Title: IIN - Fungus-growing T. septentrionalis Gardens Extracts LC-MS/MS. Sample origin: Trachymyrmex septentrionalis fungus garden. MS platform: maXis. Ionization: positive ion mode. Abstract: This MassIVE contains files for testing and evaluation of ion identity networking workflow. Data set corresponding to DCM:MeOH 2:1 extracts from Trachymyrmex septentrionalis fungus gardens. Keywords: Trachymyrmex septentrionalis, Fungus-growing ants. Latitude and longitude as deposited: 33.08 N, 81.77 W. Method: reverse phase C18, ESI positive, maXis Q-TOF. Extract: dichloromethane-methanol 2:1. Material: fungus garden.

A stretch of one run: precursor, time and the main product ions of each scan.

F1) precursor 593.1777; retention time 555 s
mz,intensity
426.1914,100
427.2025,35
314.0647,20
428.1881,16
356.1237,13
189.1286,11
123.1232,8
370.1328,8
203.1407,8
189.0726,7
531.3696,7
259.2005,6
371.1392,6
159.1213,6
163.1118,5
167.9914,5
173.1332,5
161.0987,5

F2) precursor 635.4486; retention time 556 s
mz,intensity
635.4503,100
521.3093,50
633.4341,50
523.3130,17
247.1744,16
524.3280,14
257.2375,12
409.1807,11
303.2343,10
233.1614,9
522.3258,9
595.5425,8
304.2380,8
176.1497,8
306.1801,7
197.0869,7
165.0596,7
179.1061,7

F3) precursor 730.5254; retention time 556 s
mz,intensity
730.5294,100
728.5060,38
589.5182,27
590.5228,21
184.0727,20
237.0789,13
727.4819,12
563.2325,11
591.5955,11
121.0974,10
257.0985,10
727.9781,10
228.1957,9
728.4603,9
485.3122,9
496.8482,9
395.2349,8
575.5346,8

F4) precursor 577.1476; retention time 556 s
mz,intensity
410.1619,100
187.1110,92
243.1766,31
411.1635,26
261.1302,24
354.0952,24
577.1469,18
188.1156,18
201.1628,17
215.1791,17
412.1643,13
173.1303,10
229.1647,9
244.1792,8
159.1177,8
355.0989,7
165.9747,7
382.1743,6

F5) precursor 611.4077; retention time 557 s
mz,intensity
611.4048,100
221.0468,31
195.0676,25
149.0605,23
179.0333,22
193.0522,22
309.1813,15
239.0542,13
223.0609,12
159.1135,9
95.0846,8
149.0368,7
115.0418,7
609.3308,7
256.0385,6
295.1210,6
251.1611,6
275.0901,6

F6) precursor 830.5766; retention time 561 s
mz,intensity
830.5730,100
334.1623,24
828.5668,19
236.0337,13
332.1515,12
771.5739,11
770.5491,11
352.1776,10
306.1865,10
768.5461,9
335.1708,8
270.1391,8
288.1587,7
658.4453,7
575.4959,7
134.0734,7
249.1243,7
344.2038,7

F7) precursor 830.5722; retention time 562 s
mz,intensity
830.5707,100
770.5547,18
828.5659,11
334.1704,11
236.0304,9
288.1677,8
352.1786,7
353.1831,7
768.5434,6
173.0895,5
305.0970,4
306.1676,4
771.5468,4
828.1447,4
658.4353,4
827.6065,4
659.4330,4
297.1356,4

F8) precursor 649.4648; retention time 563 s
mz,intensity
649.4608,100
213.0769,30
647.4409,15
537.3394,13
535.3348,10
477.3177,8
303.2342,7
589.4367,6
195.0672,6
286.1458,6
167.0697,5
423.2085,5
139.0678,5
294.1429,5
407.2061,4
538.3297,4
217.1184,4
322.1758,4

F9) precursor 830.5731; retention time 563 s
mz,intensity
830.5732,100
770.5583,14
334.1720,7
828.5717,6
352.1767,6
288.1551,5
272.1620,5
771.5523,5
316.1529,5
755.4933,5
756.5080,4
718.4689,4
236.0418,4
598.4113,4
828.1268,3
335.1623,3
486.2998,3
260.1752,3

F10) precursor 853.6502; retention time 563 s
mz,intensity
352.1713,100
334.1662,84
336.1710,31
117.0911,30
130.0845,23
335.1682,23
752.5697,22
350.1600,20
165.0868,18
284.1639,18
217.0999,17
351.1503,17
689.2331,17
288.1447,17
530.3657,17
777.5475,17
447.1024,16
168.0520,16

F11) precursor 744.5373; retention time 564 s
mz,intensity
744.5361,100
742.5186,20
741.4897,11
632.4141,10
572.3947,10
573.3922,9
308.1512,9
343.2037,8
601.5285,6
688.5139,5
253.1148,5
602.5374,5
681.4806,5
306.1286,4
684.5214,4
259.1989,4
473.1221,4
664.0291,4

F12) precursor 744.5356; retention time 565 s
mz,intensity
744.5370,100
742.5117,17
308.1508,16
684.5247,12
741.4962,9
572.3964,8
632.4159,8
264.2729,7
605.5542,6
280.1576,5
460.2607,5
205.0849,5
251.0889,5
411.1703,5
573.4111,4
244.1269,4
554.4095,4
570.3832,4

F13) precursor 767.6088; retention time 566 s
mz,intensity
308.1498,100
280.1545,26
719.5138,18
244.1328,16
593.3624,16
294.1411,16
290.1319,15
96.0840,15
580.3580,15
258.1496,15
314.0259,14
720.5523,13
184.0741,13
767.6169,13
151.0909,13
579.3464,12
228.0795,12
291.1424,12

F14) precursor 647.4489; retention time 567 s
mz,intensity
647.4462,100
211.0609,55
587.4332,37
475.3059,24
535.3228,20
423.1922,14
474.3096,12
477.3210,12
304.1416,11
213.0763,10
536.3209,10
193.0490,9
294.1359,9
195.0650,9
121.0604,8
208.1342,8
222.1655,7
364.1694,7

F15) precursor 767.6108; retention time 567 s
mz,intensity
308.1472,100
184.0703,29
290.1349,15
107.0861,15
250.1482,12
247.1236,12
307.1395,11
439.2917,11
307.1782,10
545.3662,10
379.3417,10
264.1567,10
720.5233,10
537.0502,10
280.1612,9
602.5392,9
767.6205,9
249.1601,9

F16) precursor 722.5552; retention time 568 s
mz,intensity
308.1503,100
262.1392,47
244.1276,35
290.1382,33
309.1520,30
216.1362,30
720.5169,28
251.0874,27
719.5173,25
280.1543,24
327.0751,18
288.1231,17
326.1585,17
217.1207,16
245.1394,15
174.1281,14
272.1245,14
452.3300,14

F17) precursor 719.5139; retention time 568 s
mz,intensity
308.1483,100
262.1422,49
593.3744,49
497.2819,41
306.1324,36
326.1604,22
577.5085,20
453.2209,20
327.0747,19
174.1244,17
290.1441,17
216.1359,16
715.5085,15
498.2841,14
576.5065,14
467.2306,14
328.0738,14
345.1797,13

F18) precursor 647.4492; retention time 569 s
mz,intensity
647.4479,100
211.0598,36
535.3340,28
423.1982,23
587.4261,21
475.3047,18
363.1745,15
222.1575,12
213.0774,11
424.2098,10
193.0524,9
231.1358,8
463.2312,7
263.2127,7
121.0631,7
588.4427,7
212.0609,6
466.6515,6

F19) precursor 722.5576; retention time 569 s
mz,intensity
308.1473,100
262.1443,46
244.1306,42
251.0905,38
280.1560,24
719.5098,23
309.1480,15
593.3863,14
720.5201,12
306.1357,11
234.1453,11
248.1244,11
290.1425,10
216.1407,10
205.0840,9
288.1213,9
263.1489,9
246.1133,9

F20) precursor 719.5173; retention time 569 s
mz,intensity
308.1530,100
719.5100,70
262.1407,46
173.1342,33
327.0775,33
234.1498,28
288.1253,27
244.1286,26
345.1904,25
575.5015,23
216.1370,23
306.1322,22
290.1439,19
594.3618,17
593.3834,15
327.2285,14
553.3503,14
607.3957,13

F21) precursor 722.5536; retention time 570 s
mz,intensity
308.1474,100
251.0900,32
290.1374,26
244.1304,21
262.1461,19
309.1504,18
720.5135,14
234.1495,14
719.5154,13
216.1394,12
288.1224,10
327.0775,10
272.1222,10
235.1365,10
306.1367,9
453.2115,9
203.1218,9
593.3805,7

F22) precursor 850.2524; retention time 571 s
mz,intensity
355.0721,100
299.0677,34
371.1010,32
429.0878,26
359.0284,24
357.0722,21
445.1183,19
281.0502,19
223.0636,18
285.0108,17
356.0746,17
341.0196,16
430.0939,13
372.1078,12
225.0412,10
297.0896,10
267.0035,10
217.1023,10

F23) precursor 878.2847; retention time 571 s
mz,intensity
575.5070,100
576.5089,45
577.5158,20
191.1410,14
371.0989,13
153.1221,11
707.6381,10
356.2365,10
184.0750,9
709.5170,9
106.0720,9
575.3874,9
175.1353,8
706.6191,8
218.1161,8
299.3274,8
384.3194,8
575.6561,8

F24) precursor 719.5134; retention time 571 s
mz,intensity
308.1512,100
719.5166,93
173.1347,60
262.1452,60
593.3707,53
576.5153,32
579.3527,32
327.0799,26
575.5029,22
241.1964,22
467.2363,20
328.0875,20
291.1842,19
266.1952,19
717.5263,18
234.1551,18
327.2326,17
163.1153,16

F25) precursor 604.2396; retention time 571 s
mz,intensity
165.0362,100
332.0224,25
166.0382,23
167.9915,8
334.0271,7
332.1218,6
167.0280,6
333.0295,5
601.3451,5
331.9762,5
601.4765,4
137.0402,4
147.1141,4
323.2611,4
602.3344,4
143.0821,4
213.0107,4
496.3421,4

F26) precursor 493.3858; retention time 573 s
mz,intensity
493.3863,100
381.2623,95
269.1352,28
382.2595,15
223.1247,10
287.7949,5
318.7971,5
319.7896,5
217.8661,4
289.8077,4
408.7939,4
208.1994,4
320.1571,4
471.7920,4
336.7928,4
172.8593,4
260.8627,4
223.1962,4

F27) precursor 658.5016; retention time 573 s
mz,intensity
658.4996,100
546.3755,22
656.4832,10
547.3854,6
434.2518,6
544.3593,5
416.2413,3
548.3832,2
435.2508,2
207.0608,1
264.1189,1
208.0966,1
388.2471,1
335.3051,1
152.0736,1
549.3427,1
195.0658,1
360.3262,1

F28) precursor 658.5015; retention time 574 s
mz,intensity
658.5012,100
546.3792,23
547.3802,10
434.2514,7
435.2566,4
656.4809,2
207.0669,2
432.2274,2
417.0357,1
489.3180,1
175.1402,1
264.1180,1
226.0794,1
225.0701,1
469.3428,1
322.1287,1
548.3931,1
547.4883,1

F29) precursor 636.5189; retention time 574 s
mz,intensity
264.1209,100
190.1223,22
265.1209,22
163.1114,17
192.1371,16
453.2210,15
236.1290,13
237.1286,8
327.0750,7
107.0515,7
282.1291,6
193.1411,6
579.3641,6
191.1098,5
218.1263,5
220.0936,5
150.0903,5
219.1236,4

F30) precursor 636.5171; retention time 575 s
mz,intensity
264.1219,100
453.2177,29
192.1356,27
579.3597,21
265.1232,13
218.1189,12
190.1269,12
236.1290,10
163.1064,9
580.3608,9
327.0801,8
282.1366,6
454.2210,5
109.1004,5
237.1242,5
113.1326,5
133.0280,5
324.1784,4

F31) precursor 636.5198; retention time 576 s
mz,intensity
264.1234,100
453.2265,49
327.0765,44
218.1194,40
579.3568,30
192.1374,26
190.1240,24
236.1255,22
220.0987,20
454.2249,20
109.1005,18
235.0923,16
310.3062,16
328.0785,14
223.0993,13
162.1271,12
265.1313,12
515.9999,12

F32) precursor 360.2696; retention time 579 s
mz,intensity
360.2710,100
149.0307,3
257.2287,3
173.0921,2
236.9859,2
133.9341,2
279.9010,2
302.2097,1
260.1616,1

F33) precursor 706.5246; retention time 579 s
mz,intensity
177.0886,100
706.5171,57
193.1195,40
337.2386,34
178.0942,28
265.1730,26
266.1860,20
438.2847,17
338.2351,17
409.3015,17
594.4032,14
288.0488,13
372.3081,12
439.2078,11
281.2067,11
439.3028,11
222.1524,10
164.1026,10

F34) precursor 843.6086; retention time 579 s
mz,intensity
843.6198,100
761.5975,17
784.5671,16
311.1075,15
783.5773,15
503.1065,15
519.3470,14
236.1662,13
424.2763,13
603.4314,13
715.4711,12
377.2273,12
322.8164,11
344.3250,11
625.4175,11
449.1761,10
247.0992,10
323.2034,10

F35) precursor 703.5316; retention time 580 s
mz,intensity
177.0876,100
337.2329,67
265.1800,54
193.1224,43
237.1889,24
178.0900,21
266.1866,21
235.1763,14
353.2597,13
448.3346,12
197.1527,12
449.1620,11
342.2107,11
405.1247,11
463.2903,11
422.2206,10
495.2592,10
355.2472,10

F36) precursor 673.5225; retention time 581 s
mz,intensity
177.0882,100
337.2346,55
265.1804,28
193.1206,21
497.3891,9
425.3322,7
575.5062,6
191.1045,5
426.3376,4
178.0759,4
353.2624,4
148.0641,3
671.5001,3

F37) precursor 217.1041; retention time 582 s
mz,intensity
217.1052,100
215.1054,14
133.9332,13
135.9232,11
175.0829,11

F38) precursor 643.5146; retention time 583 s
mz,intensity
177.0874,100
193.1196,64
337.2361,34
497.3826,16
338.2406,8
194.1225,8
178.0871,6
209.1515,5
498.3897,4
179.1027,3
265.1840,3

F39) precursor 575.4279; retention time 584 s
mz,intensity
575.4351,100
463.3069,20
464.3038,19
407.2980,14
557.6791,12
469.3643,12
465.3170,10
149.1226,10
117.9618,10
135.9700,10
205.1895,10
295.2341,9
535.9715,9
573.4085,9
235.1612,9
201.1629,9
151.1117,8
166.1650,8

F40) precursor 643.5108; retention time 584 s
mz,intensity
177.0879,100
193.1206,30
337.2340,28
497.3774,6
301.0462,4
498.3943,4
148.0594,4
338.2376,4
194.1234,3
133.1005,3
179.1877,3
199.1128,3

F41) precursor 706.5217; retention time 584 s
mz,intensity
706.5203,100
703.5355,11
255.1255,10
483.3415,10
594.3922,10
564.6712,9
363.1964,9
235.1588,9
362.2299,8
595.3932,8
704.4333,8
436.2466,8
702.4396,8
318.1093,8
317.1992,8
304.2482,8
492.3237,8
291.2286,7

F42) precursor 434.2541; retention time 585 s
mz,intensity
167.9932,100
434.2512,95
294.8088,15
169.9883,13
294.1667,13
143.0699,11
168.9934,11
350.3343,11
337.2719,10
136.0207,10
267.9564,9
195.1087,8
191.1023,8
230.9935,8
359.1691,7

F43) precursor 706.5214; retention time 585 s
mz,intensity
706.5282,100
594.4066,80
362.1978,42
362.2371,23
475.3184,20
595.4055,20
290.2981,19
344.1829,18
245.0685,16
380.2520,15
492.3473,15
390.1996,15
447.0190,14
364.1969,14
219.9943,13
249.1131,13
316.2019,13
520.3308,13

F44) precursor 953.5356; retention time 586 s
mz,intensity
563.2243,100
564.2253,45
619.2904,44
732.4165,42
675.3497,39
620.3014,38
731.4097,33
163.1104,27
676.3592,26
415.1736,18
733.4158,14
767.3409,13
565.2238,13
527.3002,12
267.1221,11
677.3618,11
416.1749,10
729.2858,9

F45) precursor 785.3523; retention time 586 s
mz,intensity
563.2249,100
619.2951,40
107.0490,40
184.0743,38
564.2360,28
163.1172,22
565.2489,20
620.2939,18
783.5203,15
415.1689,14
183.1184,13
569.3073,12
205.1223,12
416.1742,11
417.1813,10
219.1424,10
367.1591,9
621.2982,9

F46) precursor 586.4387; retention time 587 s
mz,intensity
474.3083,100
418.2536,51
475.3162,28
530.3751,24
362.1892,16
531.3743,9
586.4389,9
419.2532,9
532.3835,7
558.0121,6
476.0010,5
306.1241,5
475.3599,4
191.1820,4
476.3130,3

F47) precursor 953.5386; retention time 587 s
mz,intensity
563.2230,100
675.3521,66
619.2884,65
564.2311,65
163.1145,54
620.2751,39
731.4193,35
676.3495,25
565.2347,18
415.1885,17
621.2910,16
732.4252,16
733.4223,14
677.3736,14
564.4525,13
416.1838,12
149.0617,12
205.1195,12

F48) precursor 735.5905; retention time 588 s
mz,intensity
391.2572,100
521.3911,65
735.5798,29
392.2521,26
732.4203,22
409.2652,21
279.1276,18
651.5376,15
363.2612,14
540.4048,13
539.4100,9
539.4396,9
393.2770,7
233.1272,7
522.3871,7
521.3195,7
163.8350,7
624.4708,7

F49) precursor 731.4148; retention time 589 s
mz,intensity
731.4205,100
163.1140,95
149.0584,54
164.1145,42
107.0491,29
391.2603,29
563.2260,27
569.3177,24
727.4662,24
589.5410,21
100.1157,18
539.4183,18
623.4521,16
223.0728,15
219.1605,15
206.1248,13
148.0830,13
231.0997,13

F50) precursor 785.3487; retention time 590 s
mz,intensity
184.0726,100
563.2330,75
107.0506,66
219.1755,40
564.2321,38
619.2949,20
625.4602,14
223.0941,14
205.1188,14
185.0719,13
295.1971,12
418.9937,12
538.4159,12
267.1194,12
163.1199,12
351.1382,12
782.5736,11
457.1823,11

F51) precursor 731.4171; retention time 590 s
mz,intensity
163.1126,100
164.1106,28
217.1142,16
205.1215,14
149.0590,13
227.1370,12
561.3146,11
590.5323,11
454.2324,11
107.0416,10
270.2639,9
350.1302,9
189.0881,9
207.2092,9
252.2660,9
417.8538,9
571.3065,8
265.2496,8

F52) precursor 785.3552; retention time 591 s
mz,intensity
184.0732,100
563.2242,25
185.0751,16
564.2312,15
107.0508,14
619.2841,12
620.2982,12
415.1741,10
279.1227,10
241.2012,9
782.5684,9
457.1975,9
711.2667,8
241.1012,8
563.1318,8
681.4661,8
219.1818,7
364.0847,7

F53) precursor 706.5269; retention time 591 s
mz,intensity
706.5202,100
288.1206,17
242.1137,14
184.0528,10
344.1990,10
581.2490,10
638.3765,9
474.3178,9
550.3992,9
184.0929,8
220.1314,8
390.2593,8
418.2648,8
199.1198,8
282.1772,8
308.1449,7
306.1255,7
184.0751,7

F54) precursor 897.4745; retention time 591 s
mz,intensity
563.2301,100
675.3429,36
619.2874,30
380.1671,28
564.2280,24
620.2972,22
157.1196,14
163.1118,14
313.2695,13
676.3560,12
711.2949,12
756.9378,12
405.2096,12
360.1464,11
107.0487,11
382.1813,11
563.3257,10
730.9341,10

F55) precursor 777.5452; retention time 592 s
mz,intensity
777.5378,100
775.5359,44
719.5089,21
184.0717,19
286.1032,18
391.2946,17
195.1036,16
285.0997,14
267.0895,13
717.5309,13
164.1445,11
453.2207,11
721.5316,10
579.3565,10
157.0825,9
133.0629,9
257.1014,9
666.4298,9

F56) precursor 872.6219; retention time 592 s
mz,intensity
872.6209,100
870.6001,26
362.1566,15
812.6013,12
759.4935,10
104.0730,8
323.1073,8
813.5890,7
760.5122,7
588.3663,7
270.1443,7
761.5038,7
288.1561,6
487.2933,6
502.3427,6
339.1452,6
352.3133,5
280.1824,5

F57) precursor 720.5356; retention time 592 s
mz,intensity
720.5460,100
608.4216,51
384.1664,11
496.2889,11
278.1387,10
452.2928,10
392.2775,10
325.1421,9
609.4275,9
454.2841,8
453.2249,7
548.3926,7
175.1485,7
410.3100,7
437.2946,6
211.1147,6
497.2992,6
279.1435,5

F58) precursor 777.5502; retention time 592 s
mz,intensity
777.5504,100
775.5344,38
184.0731,29
267.0878,24
719.5181,17
717.5195,13
327.0882,11
239.1049,10
193.0814,10
194.1277,10
391.2963,9
223.0577,9
221.0878,8
537.9990,8
249.0939,8
507.3148,8
663.4543,8
299.0548,7

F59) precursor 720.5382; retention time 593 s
mz,intensity
720.5398,100
608.4163,49
496.2942,29
278.1407,19
324.1442,18
453.2216,13
593.3660,12
609.4397,11
325.1530,11
436.2621,9
497.2950,8
452.2982,7
548.3934,7
566.4011,7
280.1585,7
564.4295,6
390.2715,6
717.0047,6

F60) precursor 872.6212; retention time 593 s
mz,intensity
872.6248,100
870.5906,13
813.6065,10
812.5984,9
198.1111,6
362.1600,6
272.1687,6
276.1530,5
871.1205,5
109.0777,4
316.1580,4
793.6559,4
406.1756,4
363.1594,4
151.0611,4
831.3407,4
810.6085,4
489.3035,3

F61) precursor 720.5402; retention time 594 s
mz,intensity
720.5398,100
608.4149,64
496.3007,21
324.1394,18
278.1452,16
548.3859,14
609.4274,13
549.4073,9
450.2836,9
594.3894,9
608.3647,9
234.1481,8
593.3767,8
453.2225,8
261.1326,7
158.0920,7
566.3795,7
215.0847,7

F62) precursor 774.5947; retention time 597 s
mz,intensity
511.3567,100
774.5996,86
512.3578,47
219.1725,39
555.4144,24
513.3667,15
497.3390,15
553.4019,10
293.1895,10
498.3536,9
772.5829,9
285.0936,9
690.5002,9
556.4321,8
760.5703,8
299.0599,7
569.4419,7
307.1812,7

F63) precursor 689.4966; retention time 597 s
mz,intensity
689.4915,100
577.3632,40
578.3889,8
465.2508,8
578.3589,7
354.1211,6
415.7593,6
187.1444,6
350.0829,5
420.2737,5
453.2002,5
195.0662,5
173.1355,5
411.3310,5
648.9807,5
466.2440,5
279.8829,5
687.5481,4

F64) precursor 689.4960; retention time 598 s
mz,intensity
689.4933,100
577.3703,22
578.3729,13
465.2531,7
579.3823,4
257.0881,3
577.3113,3
416.0246,3
125.0239,3
574.3961,3
686.4440,3
347.1765,2
292.1264,2
647.4022,2
382.3497,2
141.9629,2
448.2437,2
465.1889,2

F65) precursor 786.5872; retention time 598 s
mz,intensity
786.5836,100
575.5066,48
184.0698,44
784.5709,23
576.5121,20
784.4732,15
674.4642,10
167.9795,10
673.4500,7
279.0893,7
185.0792,7
133.1029,6
393.2120,6
378.2964,6
424.3789,5
461.2066,5
599.5134,5
157.0974,5

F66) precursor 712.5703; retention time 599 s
mz,intensity
239.0529,100
573.4893,32
240.0524,15
379.2477,15
335.2657,14
351.0035,14
173.1528,14
442.9971,13
133.0629,13
358.0538,13
401.2968,12
120.0871,12
252.8853,11
261.2243,11
162.0877,11
464.9767,11
313.1294,10
123.1133,10

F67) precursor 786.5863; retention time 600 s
mz,intensity
786.5839,100
184.0727,40
575.5007,24
784.5638,19
576.5120,13
674.4593,13
784.4677,9
784.1263,5
675.4636,5
421.2599,5
217.1582,4
95.0893,4
256.1781,4
185.0776,4
564.2473,4
263.2291,4
729.5320,4
168.0586,4

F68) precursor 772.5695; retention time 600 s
mz,intensity
772.5728,100
335.2181,46
391.2781,26
424.2705,13
519.3754,12
267.1569,11
173.0396,10
111.0418,10
770.4965,10
740.2700,10
184.0724,10
238.1622,9
397.2110,9
769.6400,8
165.0923,8
660.4454,8
662.5039,8
392.3034,8

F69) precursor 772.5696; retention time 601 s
mz,intensity
772.5692,100
322.2146,32
391.2863,32
184.0732,29
335.2266,28
519.3568,28
359.0302,20
336.2233,19
568.4213,17
321.1163,17
276.2708,16
463.2992,16
604.5636,16
719.5093,15
245.0102,15
207.1316,15
715.5219,14
316.1344,14

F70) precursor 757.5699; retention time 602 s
mz,intensity
757.5693,100
645.4465,15
515.3698,10
184.0795,9
516.3832,7
431.2484,6
145.0157,5
405.0903,5
419.2362,5
119.0864,5
621.4889,5
691.5073,5
422.0260,5
363.1715,5
755.5202,4
163.9939,4
169.0509,4
456.1900,4

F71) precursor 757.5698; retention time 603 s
mz,intensity
757.5663,100
645.4402,15
515.3828,10
184.0691,8
691.5077,8
646.4492,6
363.1732,5
432.2368,5
115.9666,5
185.0691,5
431.2428,5
332.1304,4
388.2488,4
431.1960,4
404.2662,3
319.1254,3
543.3633,3
755.4771,3

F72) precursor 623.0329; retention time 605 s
mz,intensity
540.0075,100
623.0324,92
477.9929,42
558.0211,38
455.9870,21
393.9724,21
475.9963,18
331.9543,16
415.9752,13
413.9803,13
373.9661,11
541.0115,10
351.9603,9
353.9589,8
267.9429,7
289.9481,6
329.9562,6
333.9534,5

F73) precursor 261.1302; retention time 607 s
mz,intensity
261.1303,100
117.9623,24
116.9679,15
206.1191,11
158.0850,11
259.1660,10
190.1401,9
172.8603,9
189.0928,9
199.8965,7
206.8641,7
220.8556,7

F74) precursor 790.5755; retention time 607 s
mz,intensity
790.5752,100
575.5013,53
576.5009,49
184.0698,28
577.5023,22
787.6300,11
789.0560,11
123.1151,10
239.2345,8
351.1470,8
788.6145,8
787.5910,8
674.4582,8
261.1063,8
578.5114,8
562.9731,7
730.5719,7
788.0645,7
